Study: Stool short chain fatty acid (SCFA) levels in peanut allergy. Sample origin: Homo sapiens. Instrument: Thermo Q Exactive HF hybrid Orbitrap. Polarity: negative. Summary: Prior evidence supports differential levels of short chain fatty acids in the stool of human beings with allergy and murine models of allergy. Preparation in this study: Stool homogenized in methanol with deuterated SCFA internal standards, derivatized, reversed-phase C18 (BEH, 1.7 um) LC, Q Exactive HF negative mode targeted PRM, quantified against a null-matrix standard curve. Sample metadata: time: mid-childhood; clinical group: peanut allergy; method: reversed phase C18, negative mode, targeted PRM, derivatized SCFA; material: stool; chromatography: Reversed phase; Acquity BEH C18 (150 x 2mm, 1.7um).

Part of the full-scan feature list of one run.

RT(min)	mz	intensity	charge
5.74	430.114	1.7e4	-
5.74	292.034	1.7e4	-
5.74	328.951	1.6e4	-
5.74	167.034	1.5e4	-
5.74	426.102	1.4e4	-
5.74	207.051	1.3e4	-
5.74	330.899	1.3e4	-
5.74	176.046	9.7e3	-
5.75	320.919	2.4e4	-
5.75	294.943	2.0e4	-
5.75	289.024	1.8e4	-
5.75	271.013	1.4e4	-
5.75	187.006	1.3e4	-
5.75	261.069	1.2e4	-
5.75	171.931	1.2e4	-
5.75	305.918	9.6e3	-
5.75	150.933	9.2e3	-
5.75	235.056	2.4e4	-
5.75	311.993	2.3e4	-
5.75	291.956	2.0e4	-
5.75	240.928	1.7e4	-
5.75	225.007	1.7e4	-
5.75	293.954	1.3e4	-
5.75	150.998	1.2e4	-
5.75	429.011	1.2e4	-
5.75	200.164	1.2e4	-
5.75	150.946	1.0e4	-
5.76	318.922	2.8e4	-
5.76	347.084	2.6e4	-
5.76	164.046	2.2e4	-
5.76	231.031	1.9e4	-
5.76	237.035	1.8e4	-
5.76	206.840	1.6e4	-
5.76	207.984	1.3e4	-
5.76	272.980	1.2e4	-
5.76	234.912	1.2e4	-
5.76	179.841	1.2e4	-
5.76	212.910	1.1e4	-
5.76	164.034	1.0e4	-
5.77	402.025	1.7e4	-
5.77	236.759	1.5e4	-
5.77	403.878	1.3e4	-
5.77	302.899	1.1e4	-
5.77	168.991	9.3e3	-
5.77	203.327	1.3e4	-
5.77	221.902	1.2e4	-
5.77	230.909	1.1e4	-
5.77	155.930	9.2e3	-
5.78	258.056	2.5e4	-
5.78	200.166	1.4e4	-
5.78	286.912	1.2e4	-
5.78	188.932	1.2e4	-
5.78	161.849	1.1e4	-
5.78	201.801	1.1e4	-
5.78	210.897	9.1e3	-
5.78	343.906	1.3e4	-
5.78	351.901	8.9e3	-
5.78	291.951	8.9e3	-
5.78	172.929	7.8e3	-
5.78	287.913	7.5e3	-
5.78	185.081	7.5e3	-
5.79	262.851	1.7e4	-
5.79	447.176	1.3e4	-
5.79	170.870	9.8e3	-
5.79	222.983	8.6e3	-
5.79	232.038	7.4e3	-
5.79	197.016	7.1e3	-
5.79	359.871	6.9e3	-
5.79	291.865	1.3e4	-
5.79	314.851	9.3e3	-
5.79	186.887	9.3e3	-
5.79	154.990	8.7e3	-
5.79	196.894	8.1e3	-
5.79	169.496	6.3e3	-
5.79	223.848	6.2e3	-
5.80	401.171	2.5e4	-
5.80	217.013	8.2e3	-
5.80	163.846	8.1e3	-
5.80	177.844	1.5e4	-
5.80	158.081	1.1e4	-
5.80	196.940	7.6e3	-
5.80	172.957	7.5e3	-
5.80	175.924	7.2e3	-
5.81	251.822	1.1e4	-
5.81	256.846	9.7e3	-
5.81	377.844	7.9e3	-
5.81	154.898	7.7e3	-
5.81	207.877	1.2e4	-
5.81	248.900	7.5e3	-
5.81	369.906	7.3e3	-
5.81	210.983	6.8e3	-
5.81	202.997	6.6e3	-
5.81	213.887	6.2e3	-
5.82	277.094	1.3e4	-
5.82	233.043	9.9e3	-
5.82	218.963	9.5e3	-
5.82	211.061	2.7e4	-
5.82	158.892	1.2e4	-
5.82	341.906	8.6e3	-
5.82	186.933	7.4e3	-
